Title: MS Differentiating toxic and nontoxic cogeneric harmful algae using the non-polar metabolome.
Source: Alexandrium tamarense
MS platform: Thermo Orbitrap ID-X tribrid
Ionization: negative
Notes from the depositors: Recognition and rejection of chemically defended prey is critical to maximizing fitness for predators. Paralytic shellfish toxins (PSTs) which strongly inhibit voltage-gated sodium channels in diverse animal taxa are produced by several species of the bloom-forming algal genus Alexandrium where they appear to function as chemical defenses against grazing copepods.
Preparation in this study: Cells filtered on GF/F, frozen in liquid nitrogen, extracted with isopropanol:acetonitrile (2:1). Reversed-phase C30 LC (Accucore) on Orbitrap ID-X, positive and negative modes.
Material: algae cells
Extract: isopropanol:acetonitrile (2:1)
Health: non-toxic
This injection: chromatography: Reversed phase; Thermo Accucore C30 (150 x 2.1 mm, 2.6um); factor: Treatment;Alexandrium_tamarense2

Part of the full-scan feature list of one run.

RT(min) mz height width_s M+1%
0.84 507.238 1.1e5 3 -
0.84 501.191 1.1e5 10 -
0.84 485.196 1.0e5 3 -
0.84 415.197 1.0e5 7 -
0.84 181.087 1.0e5 11 -
0.84 241.758 1.0e5 6 -
0.84 491.206 1.0e5 6 -
0.84 437.159 1.0e5 7 -
0.85 431.148 3.2e5 6 35
0.85 691.401 2.8e5 7 41
0.85 449.195 2.3e5 5 -
0.85 352.140 2.1e5 7 -
0.85 711.469 2.0e5 7 -
0.85 343.139 1.7e5 8 -
0.85 699.424 1.6e5 6 -
0.85 517.186 1.6e5 6 -
0.85 401.137 1.6e5 6 -
0.85 741.349 1.5e5 9 -
0.85 409.101 1.5e5 6 -
0.85 379.176 1.4e5 8 -
0.85 535.152 1.4e5 6 -
0.85 431.185 1.4e5 6 -
0.85 701.440 1.3e5 3 -
0.85 381.155 1.3e5 9 -
0.85 305.030 1.3e5 4 -
0.85 229.091 1.3e5 6 -
0.85 533.254 1.3e5 6 -
0.85 187.083 1.3e5 10 -
0.85 595.260 1.2e5 5 -
0.85 292.083 1.2e5 3 -
0.85 471.180 1.1e5 9 -
0.85 475.211 1.1e5 5 -
0.85 457.133 1.1e5 4 -
0.85 417.169 1.0e5 3 -
0.85 383.163 1.0e5 5 -
0.86 465.190 3.4e5 7 30
0.86 497.335 3.3e5 8 32
0.86 690.407 3.3e5 7 -
0.86 397.112 2.8e5 6 -
0.86 697.315 2.2e5 4 -
0.86 493.185 2.0e5 6 -
0.86 311.150 2.0e5 9 -
0.86 209.834 1.9e5 7 -
0.86 283.119 1.9e5 8 -
0.86 523.233 1.7e5 3 -
0.86 227.060 1.6e5 8 -
0.86 407.103 1.6e5 7 -
0.86 311.114 1.6e5 9 -
0.86 712.472 1.5e5 6 -
0.86 447.180 1.5e5 7 -
0.86 387.184 1.4e5 4 -
0.86 291.124 1.4e5 7 -
0.86 381.105 1.3e5 7 -
0.86 473.195 1.3e5 6 -
0.86 604.334 1.2e5 7 -
0.86 510.321 1.2e5 6 -
0.86 391.189 1.2e5 3 -
0.86 411.098 1.2e5 7 -
0.86 525.168 1.2e5 4 -
0.86 459.180 1.1e5 7 -
0.86 235.098 1.1e5 8 -
0.86 515.207 1.0e5 4 -
0.86 343.176 1.0e5 6 -
0.87 155.865 6.5e5 8 -
0.87 389.137 4.9e5 7 23
0.87 483.149 3.1e5 5 -
0.87 359.150 2.6e5 7 38
0.87 677.299 2.5e5 7 -
0.87 259.119 1.6e5 8 -
0.87 157.863 1.6e5 7 -
0.87 243.124 1.6e5 7 -
0.87 299.150 1.6e5 8 -
0.87 279.124 1.4e5 9 -
0.87 331.095 1.4e5 11 -
0.87 417.132 1.3e5 6 -
0.87 337.166 1.3e5 9 -
0.87 249.114 1.2e5 9 -
0.87 317.124 1.2e5 4 -
0.87 275.129 1.2e5 6 -
0.87 203.799 1.2e5 6 -
0.87 164.839 1.1e5 7 -
0.87 745.430 1.1e5 8 -
0.87 727.464 1.0e5 7 -
0.88 193.816 5.9e5 7 -
0.88 385.166 4.3e5 8 -
0.88 242.177 4.2e5 6 -
0.88 709.453 3.4e5 7 37
0.88 423.179 2.7e5 7 -
0.88 467.154 2.6e5 4 -
0.88 271.167 2.4e5 7 -
0.88 265.109 2.1e5 7 -
0.88 415.153 2.0e5 7 -
0.88 1010.708 1.9e5 5 -
0.88 221.118 1.9e5 9 -
0.88 243.756 1.6e5 4 -
0.88 327.145 1.5e5 13 -
0.88 271.109 1.5e5 5 -
0.88 646.398 1.5e5 7 -
0.88 301.085 1.3e5 6 -
0.88 241.759 1.2e5 2 -
0.88 705.328 1.1e5 13 -
0.88 725.509 1.1e5 7 -
0.88 457.193 1.1e5 7 -
0.88 241.145 1.1e5 7 -
0.88 387.202 1.1e5 6 -
0.88 757.344 1.1e5 8 -
0.88 357.192 1.0e5 7 -
0.89 661.338 4.7e5 13 39
0.89 707.344 4.5e5 13 -
0.89 209.085 3.5e5 7 -
0.89 520.350 2.7e5 6 47
0.89 255.823 2.6e5 5 -
0.89 651.411 2.4e5 5 36
0.89 431.171 2.2e5 7 -
0.89 721.414 1.9e5 6 -
0.89 173.435 1.8e5 12 -
0.89 379.108 1.8e5 7 -
0.89 509.165 1.7e5 6 -
0.89 293.140 1.6e5 8 -
0.89 325.202 1.5e5 10 -
0.89 645.404 1.2e5 4 -
0.89 677.333 1.2e5 9 -
0.89 855.511 1.1e5 9 -
0.89 255.124 1.1e5 7 -
0.89 385.187 1.1e5 7 -
0.89 307.155 1.1e5 7 -
0.89 533.261 1.1e5 5 -
0.89 365.160 1.1e5 7 -
0.89 731.320 1.0e5 11 -
0.90 163.840 5.5e5 8 -
0.90 165.837 5.2e5 8 -
0.90 608.262 3.6e5 4 -
0.90 257.820 3.5e5 6 -
0.90 223.098 2.7e5 7 -
0.90 288.937 2.3e5 12 -
0.90 725.354 2.2e5 8 39
0.90 723.339 1.9e5 20 -
0.90 1523.000 1.7e5 4 88
0.90 273.125 1.4e5 5 -
0.90 246.960 1.4e5 14 -
0.90 443.229 1.2e5 4 -
0.90 397.187 1.1e5 10 -
0.90 253.145 1.1e5 14 -
0.90 321.171 1.0e5 13 -
0.90 219.846 1.0e5 3 -
0.91 606.264 3.5e5 5 -
0.91 1009.705 3.3e5 5 -
0.91 560.299 1.9e5 9 -
0.91 385.223 1.7e5 8 -
0.91 405.192 1.4e5 9 -
0.91 163.897 1.2e5 14 -
0.91 301.119 1.1e5 7 -
0.91 169.087 1.1e5 7 -
0.91 439.174 1.1e5 8 -
0.91 413.182 1.1e5 6 -
0.91 393.192 1.0e5 6 -
0.91 371.207 1.0e5 6 -
0.91 707.438 1.0e5 7 -
0.91 399.202 1.0e5 8 -
0.91 399.166 3.5e5 7 -
0.91 709.359 2.8e5 6 34
0.91 1068.706 2.2e5 6 -
0.91 387.184 2.0e5 4 -
0.91 685.436 1.9e5 12 -
0.91 415.161 1.4e5 6 -
0.91 341.197 1.4e5 12 -
0.91 450.154 1.4e5 8 -
0.91 571.275 1.4e5 12 -
0.91 736.431 1.3e5 4 -
0.91 755.328 1.2e5 5 -
0.91 156.981 1.1e5 8 -
0.91 341.160 1.1e5 9 -
0.91 285.117 1.0e5 9 -
0.92 386.169 1.1e5 8 -
0.92 383.153 1.1e5 7 -
0.93 159.975 2.3e5 44 -
0.93 373.150 1.6e5 9 -
0.93 323.186 1.5e5 9 -
0.93 425.182 1.2e5 9 -
0.93 441.177 1.2e5 5 -
0.93 718.384 1.2e5 6 -
0.94 221.082 5.2e5 4 16
0.94 708.355 2.0e5 7 -
0.94 843.467 1.6e5 4 56
0.95 449.150 5.7e5 9 -
0.95 174.956 4.5e5 28 -
0.95 748.428 3.4e5 6 48
0.95 269.122 2.5e5 6 -
0.95 351.129 2.3e5 8 -
0.95 510.110 1.6e5 6 -
0.95 173.926 1.4e5 40 -
0.95 659.322 1.4e5 9 -
0.95 732.409 1.2e5 4 -
0.95 183.103 1.0e5 11 -
0.96 708.347 2.5e5 12 -
0.96 263.129 2.4e5 14 -
0.96 776.499 2.1e5 5 -
0.96 688.319 1.8e5 7 64
0.96 975.488 1.4e5 5 64
0.96 317.139 1.1e5 12 -
0.96 299.187 1.1e5 4 -
0.96 369.155 1.1e5 8 -
0.97 235.134 3.1e5 6 -
0.97 309.171 2.0e5 14 -
0.97 669.360 2.0e5 6 39
0.97 796.468 1.9e5 4 44
0.97 415.307 1.9e5 8 -
0.97 914.531 1.3e5 5 66
0.97 632.365 1.2e5 11 -
0.97 464.119 1.2e5 9 -
0.97 350.009 1.1e5 3 -
0.97 727.419 1.1e5 5 -
0.97 249.153 1.0e5 7 -
0.97 797.423 1.0e5 6 -
0.98 191.108 2.4e5 2 -
0.98 644.274 1.5e5 7 -
0.99 684.327 5.9e5 8 35
0.99 662.240 4.1e5 8 26
0.99 732.435 3.9e5 9 -
0.99 694.347 1.6e5 7 -
0.99 1133.679 1.3e5 4 68
0.99 570.328 1.3e5 7 -
1.00 651.203 4.4e5 6 27
1.00 1093.763 2.9e5 6 60
1.00 1089.662 2.2e5 6 66
1.00 691.442 1.6e5 13 -
1.00 844.416 1.1e5 10 77
1.00 609.263 1.1e5 10 -
1.01 201.802 6.2e5 2 -
1.01 359.126 4.3e5 9 19
1.01 311.187 3.6e5 9 -
1.01 255.823 3.1e5 3 -
1.01 257.820 2.9e5 2 -
1.01 691.174 2.6e5 2 -
1.01 164.836 2.3e5 3 -
1.01 1101.708 1.9e5 4 65
1.01 1127.723 1.8e5 3 79
1.01 219.846 1.5e5 3 -
1.01 723.400 1.3e5 12 49
1.01 810.292 1.2e5 6 -
1.01 327.218 1.2e5 13 -
1.01 305.176 1.1e5 11 -
1.01 722.334 1.1e5 7 -
1.01 271.192 1.1e5 8 -
1.02 717.169 1.2e5 6 -
1.02 1117.629 1.1e5 6 79
1.03 191.108 5.8e5 6 16
1.03 437.143 3.5e5 6 24
1.03 807.436 3.3e5 12 -
1.03 323.150 1.7e5 7 -
1.03 684.306 1.6e5 4 -
1.03 622.359 1.2e5 14 -
1.03 369.228 1.1e5 9 -
1.03 843.413 2.0e5 9 -
1.03 761.446 2.0e5 11 -
1.03 1079.747 1.5e5 15 -
1.03 747.469 1.3e5 13 -
1.03 462.964 1.1e5 12 -
1.03 160.976 1.1e5 6 -
1.04 285.208 1.3e5 11 -
1.05 1009.705 3.2e5 6 60
1.05 701.174 1.2e5 14 53
1.05 1069.700 1.1e5 14 -
1.05 1137.655 1.0e5 7 -
1.06 534.229 5.2e5 7 -
1.06 420.251 3.0e5 8 26
1.06 808.439 2.3e5 12 -
1.06 297.125 1.9e5 8 -
1.06 437.201 1.6e5 8 -
1.06 488.239 1.2e5 8 -
1.06 427.234 1.0e5 17 -
1.07 1159.625 1.4e5 4 -
1.08 493.318 6.7e5 10 -
1.08 645.309 5.1e5 9 33
1.08 1067.702 4.2e5 12 61
1.08 655.338 4.0e5 9 39
1.08 720.307 2.8e5 8 43
1.08 723.326 2.0e5 5 -
1.08 283.192 1.6e5 10 -
1.08 374.245 1.4e5 8 -
1.08 373.202 1.1e5 17 -
1.09 652.319 6.0e5 9 36
1.09 769.316 4.9e5 6 43
1.09 219.103 3.0e5 7 15
1.09 535.232 1.2e5 6 -
1.09 590.346 1.1e5 5 -
1.09 1103.679 1.0e5 8 -
1.10 987.524 4.2e5 12 -
1.10 807.490 2.8e5 8 49
1.10 714.353 1.3e5 7 45
1.10 843.467 1.2e5 8 78
1.11 494.321 2.4e5 9 -
1.11 407.169 1.4e5 7 -
1.11 797.461 1.0e5 7 -
1.11 678.285 1.0e5 10 -
1.12 160.842 5.6e5 2 -
1.12 201.802 4.9e5 2 -
1.12 162.839 4.7e5 2 -
1.12 255.823 3.7e5 2 -
1.12 257.820 3.5e5 2 -
1.12 164.836 2.0e5 4 -
1.12 205.840 1.8e5 7 -
1.12 207.837 1.8e5 4 -
1.12 193.816 1.8e5 2 -
1.12 483.289 1.5e5 6 -
1.12 321.814 1.5e5 4 -
1.12 512.961 1.4e5 5 -
1.12 351.181 1.3e5 10 -
1.12 679.278 1.2e5 10 37
1.12 259.817 1.1e5 6 -
1.12 976.492 1.1e5 9 -
1.13 219.846 1.6e5 3 -
1.13 319.817 1.4e5 4 -
1.13 576.035 1.2e5 4 -
1.14 560.335 1.3e5 11 -
1.15 337.238 1.6e5 9 -
1.15 309.153 1.6e5 10 -
1.15 421.155 1.9e5 8 26
1.15 574.038 1.5e5 4 -
1.16 269.130 3.0e5 6 18
1.16 1127.724 2.1e5 9 62
1.16 707.305 1.1e5 9 46
1.16 367.249 1.0e5 19 37
1.17 1123.650 1.9e5 7 69
1.17 719.340 1.7e5 6 -
1.17 297.207 1.1e5 17 -
1.17 345.183 1.1e5 10 -
1.18 341.233 2.1e5 12 20
1.18 755.298 1.5e5 6 45
1.18 730.384 1.1e5 9 -
1.19 499.172 3.8e5 8 24
1.19 677.281 2.6e5 11 -
1.19 275.166 1.2e5 9 -
1.20 801.288 5.4e5 7 42
1.20 687.310 3.3e5 11 31
1.20 1133.678 1.2e5 5 51
1.21 174.829 1.3e5 24 -
1.23 172.830 2.7e5 25 -
1.23 570.364 2.6e5 11 -
1.23 339.217 1.5e5 19 -
1.24 684.342 5.6e5 9 36
1.24 325.202 2.4e5 11 26
1.24 399.158 1.5e5 9 -
1.24 523.165 1.3e5 10 37
1.24 383.244 1.1e5 14 -
1.25 477.175 2.7e5 9 23
1.25 638.352 1.8e5 11 39
1.25 723.375 1.5e5 14 -
1.25 699.158 1.4e5 13 59
1.25 1101.708 1.4e5 6 -
1.25 355.249 1.3e5 14 -
1.25 363.181 1.2e5 7 -
1.25 429.250 1.2e5 12 -
1.26 170.833 5.3e5 24 -
1.26 168.836 3.0e5 24 -
1.26 710.324 1.7e5 8 -
1.26 289.181 1.5e5 12 -
1.26 711.318 1.2e5 11 62
1.26 493.318 1.2e5 9 -
1.26 492.311 1.1e5 7 -
1.27 303.160 1.3e5 11 -
1.27 208.098 3.3e5 7 -
1.27 616.315 1.3e5 7 -
1.28 502.339 3.2e5 8 31
1.28 1279.628 2.8e5 6 72
1.28 357.207 1.7e5 14 -
1.28 397.260 1.1e5 7 -
1.28 787.325 1.0e5 8 -
1.29 684.306 1.4e5 11 39
1.29 1119.645 1.1e5 8 -
1.30 562.956 4.4e5 7 13
1.31 787.337 3.8e5 9 42
1.31 673.344 2.7e5 8 47
1.31 359.222 1.3e5 13 -
1.32 313.239 3.2e5 11 24
1.32 833.328 1.4e5 9 61
1.32 889.448 1.1e5 12 -
1.32 849.308 1.0e5 7 -
1.33 709.321 3.8e5 9 -
1.33 293.140 2.3e5 8 -
1.33 495.334 1.7e5 22 -
1.33 172.832 1.3e5 26 -
1.35 353.233 2.4e5 11 -
1.35 988.526 1.0e5 6 -
1.36 554.333 1.4e5 7 35
1.36 373.202 1.2e5 11 -
1.37 670.261 2.9e5 8 23
1.37 311.223 2.1e5 16 27
1.37 667.168 1.0e5 6 -
1.38 327.254 1.9e5 9 -
1.38 369.264 1.3e5 14 -
1.39 829.387 1.1e5 9 53
1.40 527.254 4.8e5 9 29
1.40 833.403 4.0e5 8 38
1.40 536.345 3.6e5 8 27
1.40 309.207 1.8e5 9 -
1.41 509.277 2.7e5 8 -
1.41 1127.724 2.4e5 6 67
1.41 461.276 2.2e5 9 30
1.41 572.271 2.1e5 8 -
